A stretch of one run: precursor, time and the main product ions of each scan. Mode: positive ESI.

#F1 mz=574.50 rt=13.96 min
{"x": [141.0208,299.1422,337.2606,355.2659,356.2687,357.2798,358.2851,373.2733,374.2766,375.2855,413.2733,454.2993,470.2763,471.2784,512.2630,515.3010,531.2913,532.2988,533.3095,549.3107,551.3234,552.3547,555.2804,557.3139,559.2932,565.3149,566.3370,567.2904,568.2676,568.3128,569.2928,570.2573,571.3170,572.2433],
 "abundance": [22,22,20,81,22,100,28,95,21,26,14,14,14,14,19,19,15,14,29,29,43,19,38,27,22,30,16,33,17,16,29,18,15,37]}

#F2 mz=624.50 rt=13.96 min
{"x": [205.0952,299.1388,300.1416,301.1175,327.1316,355.0692,356.0746,383.3337,416.3141,427.1497,428.1613,428.3166,429.1655,429.3187,430.1707,515.2278,601.2643,602.2867,605.2696,606.1884,606.2790,607.2916,608.2922,609.3124,610.1768,610.3057,611.1846,611.2925,612.1774,613.1824,613.3046,615.2705,615.4322,619.4939,621.3255,622.3597],
 "abundance": [8,100,25,20,10,20,7,7,11,37,10,10,34,6,8,10,24,9,82,6,27,50,27,20,32,6,27,6,15,10,8,15,7,11,7,6]}

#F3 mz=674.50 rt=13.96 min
{"x": [315.1173,373.0771,421.1199,429.0873,430.0867,451.1501,464.2848,465.1033,466.1077,467.1207,468.1209,482.3109,483.3156,529.2012,629.2219,647.2188,651.3401,653.3499,654.3653,655.2420,656.2429,656.3699,657.2355,658.2814,658.3667,659.3450,660.3145,661.4235,663.2712,664.3110,665.2431,665.3131,671.2109,672.2100,672.4265],
 "abundance": [4,7,5,3,3,4,3,5,15,19,6,14,4,8,4,4,6,4,3,11,6,4,6,3,7,5,6,3,7,3,6,5,100,48,4]}

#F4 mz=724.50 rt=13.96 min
{"x": [120.0812,159.0946,184.0723,499.1107,500.1099,585.1577,646.3455,685.1807,701.2009,701.2520,701.3359,701.4218,702.0464,702.3456,702.4045,703.1979,703.3646,704.1837,705.1944,705.3798,706.4520,708.4572,709.1484,709.3250,711.4180,712.4314,713.3933,714.2687,715.3237,716.3364,717.3437,718.2837,719.2117,719.3118,721.3434,722.3474],
 "abundance": [11,9,10,51,16,10,17,11,10,12,12,11,10,14,11,100,11,44,36,20,12,12,12,15,28,10,12,14,18,19,12,12,10,20,32,14]}

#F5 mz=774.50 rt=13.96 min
{"x": [86.0957,120.0803,129.1022,159.0917,184.0755,650.3548,695.3492,752.3049,752.3849,754.2534,755.4092,756.4294,757.1609,757.3513,758.2299,758.5806,759.2302,759.5795,760.2429,760.5822,761.2231,762.8976,763.4153,765.3792,766.3937,767.4662,768.4470,770.5176,771.3748,771.7285],
 "abundance": [29,60,29,28,52,30,28,29,29,46,35,47,41,35,67,54,100,44,38,48,35,32,34,89,56,29,59,32,44,40]}

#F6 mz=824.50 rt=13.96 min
{"x": [86.0958,120.0814,129.1001,159.0917,645.3268,749.1733,773.8960,777.3961,784.4254,803.9449,806.7213,806.8594,809.1715,809.4055,810.2516,810.4293,811.4174,812.0037,812.4158,812.5795,815.3401,816.4781,817.9777,819.4347,819.9740,820.5024,820.9279],
 "abundance": [58,87,87,100,60,50,49,58,48,48,76,49,56,75,57,90,57,79,61,49,50,54,73,70,51,56,49]}

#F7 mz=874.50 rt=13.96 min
{"x": [86.0969,120.0811,129.1028,159.0926,842.4473,851.9827,853.4435,854.4596,855.4713,856.7761,857.9287,858.2391,860.4185,862.8065,863.9799,864.1135,864.2562,865.4439,870.2369,870.4554],
 "abundance": [49,66,37,47,44,45,100,40,59,46,47,51,62,42,49,41,52,43,37,39]}

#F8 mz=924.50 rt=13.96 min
{"x": [120.0800,416.2122,877.4974,901.4241,902.3413,908.5580,909.3359,909.4752,909.5608,910.7740,910.9091,911.5387,911.9390,912.0986,912.3163,912.8859,913.1906,913.2969,913.8381,914.6299,914.9734,915.7878,916.7767,916.9868,917.4988,918.6268,920.5526,921.2930,924.4878],
 "abundance": [88,62,63,67,65,59,72,67,75,79,61,60,100,93,72,59,58,72,70,74,65,60,67,71,90,62,77,62,62]}

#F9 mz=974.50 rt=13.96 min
{"x": [120.0785,147.0758,416.2117,702.3464,953.5152,954.5107,956.9818,963.5159,967.4075,967.5121,968.3763,969.3662,969.7243,970.4043,971.5140,971.8221,971.9551,972.0722,974.5106],
 "abundance": [48,35,100,45,33,27,27,31,28,34,27,46,29,43,34,37,49,43,31]}

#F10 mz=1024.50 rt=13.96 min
{"x": [366.1370,416.2164,657.2390,702.3334,857.4366,995.2636,1000.9636,1002.6200,1003.4325,1003.6830,1004.0473,1005.1182,1005.4301,1006.5627,1006.7316,1006.8315,1007.0623,1007.5296,1007.6427,1007.8069,1008.0931,1008.2208,1008.5067,1009.5559,1009.8010,1010.7180,1011.0042,1011.2313,1011.5065,1012.3322,1013.3585,1013.9407,1015.0056,1016.0671,1017.1852,1021.4120],
 "abundance": [40,50,48,42,31,36,32,35,35,38,32,49,62,63,33,47,40,58,33,46,35,100,50,67,72,73,31,64,38,66,32,52,44,38,44,61]}

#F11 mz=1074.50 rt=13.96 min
{"x": [416.2137,657.2333,1045.4996,1050.8855,1051.4148,1052.4471,1052.6576,1053.2545,1054.5399,1055.6147,1058.9779,1060.2410,1062.5464,1064.0443,1064.6912,1065.4049,1068.8983],
 "abundance": [100,41,47,41,59,41,54,47,57,47,42,41,42,44,43,42,50]}

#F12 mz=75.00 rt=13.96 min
{"x": [53.0026,53.0397,59.0499,60.0528,60.0835,61.0295,61.0414,69.0467,72.0802],
 "abundance": [13,7,100,8,3,7,9,10,3]}

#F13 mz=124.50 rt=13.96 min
{"x": [55.0558,58.0305,58.0657,59.0496,59.0738,60.0419,61.0342,65.0393,67.0547,69.0721,70.0660,72.0817,73.0653,77.0379,79.0580,81.0474,81.0700,84.0478,84.0838,84.9606,85.0612,91.0528,93.0570,103.0518,105.0658,108.0827,109.0115,109.0681,109.0976,116.0199,118.0870,119.0918,120.0792,121.0282,121.0705,122.0987],
 "abundance": [7,5,45,52,15,6,8,36,5,9,5,20,20,8,17,7,6,5,6,8,22,14,7,10,7,8,24,5,15,5,100,12,6,24,6,5]}

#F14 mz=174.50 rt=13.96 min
{"x": [55.0532,57.0685,65.0389,67.0542,69.0711,77.0375,80.0460,81.0686,84.0818,84.9577,89.0659,91.0529,93.0677,95.0848,99.0448,102.0902,105.0697,107.0478,109.1030,111.0720,112.8969,119.0547,130.0753,135.0454,135.0980,144.0752,149.0246,157.0968,158.1539,159.1559,161.0968,163.0406,163.0722,170.1031,171.0967,171.1510],
 "abundance": [7,13,9,11,6,18,6,5,6,9,7,11,7,10,5,18,12,10,8,6,7,5,7,11,8,5,18,11,100,14,5,14,5,7,8,8]}

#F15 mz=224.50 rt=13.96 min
{"x": [55.0536,67.0536,69.0701,73.0648,77.0377,81.0701,83.0864,91.0537,93.0685,95.0850,97.1017,109.1015,111.1186,119.0842,123.1159,129.0695,133.1004,140.9993,145.0996,149.0218,150.0253,159.0666,165.0550,171.1235,175.1466,193.1578,195.1325,203.1360,205.1571,206.1586,207.1589,209.1223,211.1673,214.0881,219.1699,220.1786],
 "abundance": [45,45,43,29,31,50,29,38,62,78,26,35,27,20,28,35,36,38,31,100,20,41,35,20,35,36,25,28,76,33,26,30,35,24,25,27]}

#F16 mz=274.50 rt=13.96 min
{"x": [121.0294,149.0239,150.0260,201.0480,205.0880,254.2130,256.3017,266.1549],
 "abundance": [3,100,12,8,9,3,4,4]}

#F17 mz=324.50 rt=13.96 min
{"x": [59.0525,85.0284,91.0541,98.9851,112.8958,114.8948,122.0990,133.0950,146.0254,152.0694,153.0690,163.1506,164.0730,171.1200,185.0838,196.1351,199.1637,226.2057,240.2386,269.1235,277.2152,279.2104,283.1830,297.1808,301.1273,301.3485,305.2039,310.1805,313.1740,315.1349,317.1218,318.2788,320.2884,321.1667,321.2149,322.2244],
 "abundance": [27,100,27,32,59,38,65,34,32,31,42,28,31,41,32,82,44,30,52,47,33,36,38,31,38,31,36,31,38,37,67,50,35,36,69,53]}

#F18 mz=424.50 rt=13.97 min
{"x": [105.0676,121.0630,147.0636,149.0232,177.1124,201.1614,207.0304,215.1790,221.0814,223.0785,223.1325,295.1048,323.2651,339.2697,357.2828,387.1798,405.1789,407.1867,408.1780,409.1635,409.2422,409.3123,410.1779,411.2001,412.1837,413.2320,413.2783,414.2992,415.1379,415.1917,415.3036,416.3088,417.2147,421.1615,421.2453,422.2580],
 "abundance": [22,14,13,13,14,12,12,13,18,14,17,21,17,15,17,27,13,12,14,40,13,15,13,14,25,14,15,100,16,25,37,24,13,12,17,16]}

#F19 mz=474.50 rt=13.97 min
{"x": [112.8968,147.0656,207.0331,221.0847,223.1356,281.0549,295.1050,297.1200,315.1391,341.0158,342.0159,343.0185,369.1264,429.0886,430.0933,431.0856,445.1190,446.1276,447.1215,451.2112,452.2503,453.1908,453.2925,454.2755,455.2104,459.1913,460.1729,461.2352,462.1418,462.2313,464.2964,465.3062,468.2579,469.2171,470.2685,471.2791],
 "abundance": [16,22,28,53,17,26,27,25,18,93,40,27,24,69,34,20,100,41,36,16,21,20,22,16,22,17,18,21,28,21,26,20,17,18,44,34]}

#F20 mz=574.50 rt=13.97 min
{"x": [141.0208,174.8904,184.0760,299.1429,331.2587,337.2543,355.2639,356.2689,357.2772,358.2887,373.2710,374.2767,375.2910,415.2883,470.2625,512.2596,515.2936,531.3026,533.3070,534.3156,550.3161,551.3193,553.2789,553.3464,555.2994,557.2714,559.2782,561.4026,565.2906,567.3154,568.2406,569.2996,571.2899,572.2081],
 "abundance": [23,16,15,19,14,20,100,24,92,20,98,23,18,14,25,20,18,20,26,16,21,36,16,18,17,15,25,16,23,39,25,35,29,17]}

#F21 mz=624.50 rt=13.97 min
{"x": [205.0959,255.1101,286.1281,299.1370,300.1414,301.1165,327.1328,355.0687,356.0686,357.0646,393.2977,411.1558,416.3181,427.1450,428.1589,428.3135,429.1656,429.3160,430.1741,515.2280,597.2355,601.2712,605.2707,606.2698,607.2839,608.2788,609.2806,610.1796,611.1802,612.1759,613.1725,613.3032,615.2319,615.4365,619.2418,619.4922],
 "abundance": [9,8,8,100,27,23,10,34,8,9,11,11,10,35,8,11,28,9,10,9,8,19,69,32,52,19,9,51,31,29,9,11,13,16,11,11]}

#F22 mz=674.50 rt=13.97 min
{"x": [333.1114,341.0224,373.0802,421.1172,422.1155,429.0844,464.2809,465.1058,466.1102,467.1182,468.1250,469.1090,480.3016,482.3084,483.3237,511.1933,529.2009,629.2217,651.3348,653.3463,655.2340,656.2513,657.2362,658.3476,659.3302,660.3190,661.3193,663.3009,664.2849,665.2372,665.3061,667.3380,669.2066,671.2104,672.2099,672.4420],
 "abundance": [3,4,6,7,4,5,5,5,15,19,5,4,6,11,5,3,9,5,7,4,11,4,8,6,6,4,6,3,5,7,5,3,4,100,48,5]}

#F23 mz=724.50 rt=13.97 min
{"x": [159.0902,187.0875,499.1124,500.1130,501.1075,670.2028,683.1936,689.3218,689.3959,701.2308,701.3897,702.0869,702.2958,703.1970,703.3563,704.2037,705.2120,707.1061,707.3636,708.4280,710.3647,711.4379,712.3309,712.4502,713.4366,715.3145,717.3058,717.4429,718.3088,718.4481,719.3312,719.4895,721.3541,722.3362],
 "abundance": [9,10,71,23,10,9,9,9,9,24,28,11,9,100,11,50,21,9,15,14,13,34,9,15,14,34,20,18,14,17,18,9,37,12]}

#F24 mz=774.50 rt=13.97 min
{"x": [120.0819,129.1029,159.0952,184.0742,455.2553,653.4021,755.4074,756.4052,756.5555,757.3912,758.2288,758.5737,759.2263,759.5661,760.2470,760.3643,761.3908,762.3729,763.3964,764.3940,765.3817,765.9404,766.4295,767.4838,769.3400,770.4341,771.0154,772.2659,772.4391],
 "abundance": [32,26,26,31,18,23,22,22,21,26,40,45,31,26,18,18,40,25,42,19,100,26,17,20,19,24,21,24,37]}

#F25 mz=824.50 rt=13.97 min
{"x": [86.0961,120.0803,129.1007,159.0891,231.1053,584.3183,681.3648,762.8975,780.4078,801.5820,803.2743,803.3934,805.5155,806.2340,806.8867,808.4256,809.4007,810.2828,810.5317,811.1226,811.4066,814.7627,815.4349,815.7944,816.4380,816.5090,818.7037,819.4090,821.1931],
 "abundance": [64,100,62,80,44,50,46,43,50,50,57,50,60,44,51,51,96,48,47,46,69,44,99,46,46,56,50,50,44]}

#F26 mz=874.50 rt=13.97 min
{"x": [86.0970,120.0804,129.1009,159.0916,821.0765,823.8453,830.4402,853.0882,853.4172,854.4579,855.4467,855.5580,856.4506,858.7321,859.1713,859.3164,859.4733,860.4788,861.4526,861.7806,862.1605,862.4383,862.6743,869.0050,870.4136,871.5751,872.4292,872.7877],
 "abundance": [44,82,59,49,44,54,47,54,78,56,77,46,49,55,64,100,59,47,45,44,59,46,50,50,45,54,52,46]}

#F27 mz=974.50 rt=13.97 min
{"x": [120.0805,288.1534,366.1442,416.2138,657.2427,702.3406,941.0790,942.3608,948.6760,960.2303,962.5413,966.4980,966.8066,967.3033,970.4767,970.8219,971.0833,971.9078,972.0678,972.2386,972.9650],
 "abundance": [74,55,54,95,54,56,53,73,62,59,61,61,53,56,57,80,53,84,100,56,61]}

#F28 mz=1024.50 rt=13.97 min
{"x": [366.1404,416.2179,657.2365,1001.1902,1001.3198,1002.2003,1002.5251,1003.4737,1004.6489,1004.9553,1005.2532,1006.5296,1006.6526,1006.8201,1008.0975,1008.1836,1008.2990,1008.4380,1008.8022,1009.0704,1009.4990,1009.9235,1011.0999,1011.5645,1011.7780,1011.9821,1012.1741,1013.1990,1013.5270,1014.5385,1015.8284,1016.2111,1016.7321,1019.2191,1019.5870,1019.9608],
 "abundance": [77,91,77,50,54,50,63,63,47,49,62,53,56,83,56,47,78,57,61,47,51,46,100,62,48,57,63,46,52,55,52,51,56,58,48,49]}

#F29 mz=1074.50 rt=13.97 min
{"x": [288.1528,366.1383,416.2126,657.2358,1051.6360,1052.8055,1054.9012,1056.3348,1060.0219,1067.9478,1070.4919],
 "abundance": [61,57,100,69,62,67,58,64,61,64,57]}

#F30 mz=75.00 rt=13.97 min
{"x": [50.0164,53.0036,53.0396,55.0544,56.0476,59.0501,60.0832,61.0293,69.0457,70.0667,72.0811],
 "abundance": [5,18,6,3,4,100,7,13,22,14,7]}

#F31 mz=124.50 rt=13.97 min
{"x": [53.0386,55.0558,56.0529,57.0703,58.0658,59.0508,59.0742,65.0397,66.0416,67.0544,70.0680,72.0803,73.0659,77.0396,79.0548,80.0497,82.0651,83.0840,84.0445,84.9600,91.0573,92.0515,93.0588,100.0811,103.0602,105.0732,106.0657,108.0587,109.0136,116.0644,118.0857,119.0920,120.0829,121.0309,121.0942,122.0927],
 "abundance": [11,40,22,37,89,95,37,65,9,18,18,22,19,24,14,14,9,9,9,13,12,9,26,13,15,20,16,17,17,17,100,40,21,36,11,39]}

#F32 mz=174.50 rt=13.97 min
{"x": [57.0693,59.0493,73.0633,84.9582,89.0588,93.0643,102.0902,105.0703,107.0798,111.0950,112.8924,117.0617,120.0820,121.0305,121.1009,125.0626,127.0444,132.0807,133.0655,135.0455,135.0864,138.0944,144.0904,147.0346,149.0250,151.1237,153.1038,157.0866,158.0995,158.1549,159.1557,161.0991,163.0428,163.1162,167.0806,170.0970],
 "abundance": [8,4,5,6,5,8,16,7,6,4,6,9,4,5,4,5,9,8,7,12,6,6,5,6,31,6,4,7,5,100,11,6,12,8,6,11]}

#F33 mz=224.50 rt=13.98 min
{"x": [55.0550,67.0554,69.0703,73.0657,77.0397,81.0706,91.0553,93.0691,95.0863,107.0851,109.1029,119.0857,121.0658,121.0989,129.0670,133.1007,141.0015,143.0877,147.1211,149.0240,158.0259,159.0690,175.1499,189.1293,193.1622,203.1468,205.1602,206.1653,207.1657,209.1564,214.0898,217.1063,219.0499,219.1682,220.1961,222.1145],
 "abundance": [23,31,17,22,37,28,20,16,44,14,21,22,14,14,23,17,35,16,20,100,13,26,28,13,33,15,58,16,18,13,16,27,22,18,21,17]}

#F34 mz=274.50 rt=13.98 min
{"x": [121.0295,133.1009,149.0239,150.0277,201.0477,205.0861,251.1996,254.2129,256.3022,266.1550],
 "abundance": [5,3,100,16,11,6,4,7,7,3]}

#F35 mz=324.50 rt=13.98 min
{"x": [85.0292,112.8960,121.1012,122.0952,129.0180,133.0850,135.1136,159.1188,163.1491,165.0857,173.1232,185.0808,196.1314,199.1646,237.1459,240.2336,273.0833,281.1957,283.1113,283.1823,285.1579,287.1923,293.2080,301.1630,305.1041,307.2206,309.1432,310.1775,311.1800,312.3241,315.1417,317.2103,318.2788,319.2574,321.2140,322.2325],
 "abundance": [56,51,33,37,42,29,32,30,29,41,33,31,80,36,30,79,37,39,31,79,36,33,32,49,37,48,58,62,78,40,52,45,79,59,100,42]}

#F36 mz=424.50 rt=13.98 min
{"x": [105.0701,185.1186,201.1669,207.0305,221.0869,295.1036,321.2523,327.2000,332.2163,339.2696,341.0131,385.2277,387.1857,401.1622,401.2432,403.2187,409.1620,409.2622,410.1730,412.2760,413.1922,414.2998,415.1949,415.2978,416.2188,416.3105,417.2065,417.3186,419.2038,420.2595,422.2454],
 "abundance": [14,14,10,18,22,20,19,11,10,24,10,10,33,11,19,15,57,15,12,16,12,100,25,35,10,16,20,18,21,13,15]}

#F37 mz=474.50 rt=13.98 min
{"x": [133.0874,147.0664,207.0323,221.0855,222.0864,281.0515,295.1051,315.1363,341.0164,342.0189,343.0190,369.1267,379.2901,427.2786,429.0922,430.0876,431.0909,445.1245,446.1248,451.2084,452.2630,453.2133,454.2253,454.2906,455.2025,455.2437,457.2591,459.2845,461.2527,463.2216,466.3305,467.3246,469.2294,471.2755],
 "abundance": [16,30,16,29,22,22,21,20,83,31,23,35,17,22,51,23,20,100,46,25,35,60,17,48,18,33,18,18,31,23,29,18,32,15]}

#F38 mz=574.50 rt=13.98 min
{"x": [141.0149,174.8852,299.1394,337.2641,339.2661,355.2612,356.2662,357.2761,358.2796,373.2721,374.2697,375.2882,512.2503,513.2627,531.2925,533.3055,549.3025,551.3235,552.3403,553.2596,553.3485,557.2760,559.2942,561.2990,563.2531,564.3223,565.3070,567.2614,567.3247,568.2611,569.3153,570.2629,571.2836,572.1797],
 "abundance": [21,26,33,25,23,100,37,89,21,97,28,32,49,22,34,44,39,69,41,27,32,25,25,22,27,25,41,27,30,39,48,22,37,24]}

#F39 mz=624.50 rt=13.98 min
{"x": [205.0985,221.0827,286.1335,299.1402,300.1446,301.1232,317.1173,327.1367,355.0648,356.0697,357.0620,393.3003,411.1544,416.3181,427.1491,428.1532,428.3200,429.1665,429.3191,430.1727,431.1785,515.2245,601.2686,602.2662,605.2745,606.2737,607.2828,608.2823,609.2876,610.1840,611.1758,612.1824,613.1978,613.2899,615.2644,617.4454],
 "abundance": [8,8,10,100,30,15,8,10,34,8,8,10,8,8,22,10,12,28,10,6,7,8,18,7,68,30,48,19,15,39,24,18,16,9,10,6]}

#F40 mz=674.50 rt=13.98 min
{"x": [333.1145,341.0251,373.0836,421.1180,429.0908,451.1421,464.2832,465.1145,466.1160,467.1162,468.1259,480.3178,482.3161,483.3364,529.2122,626.1401,647.2380,651.3406,653.3475,655.2336,656.2542,656.3971,657.2390,658.3399,660.3156,660.4249,661.3099,663.2911,664.3499,665.2435,665.3334,666.2472,667.2389,671.2144,672.2198,672.4342],
 "abundance": [5,4,14,8,5,4,6,6,12,24,6,5,12,5,10,5,6,6,7,11,5,8,4,7,7,7,5,5,4,7,5,5,4,100,48,7]}

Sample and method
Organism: Homo sapiens
MS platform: TripleTOF 5600+
This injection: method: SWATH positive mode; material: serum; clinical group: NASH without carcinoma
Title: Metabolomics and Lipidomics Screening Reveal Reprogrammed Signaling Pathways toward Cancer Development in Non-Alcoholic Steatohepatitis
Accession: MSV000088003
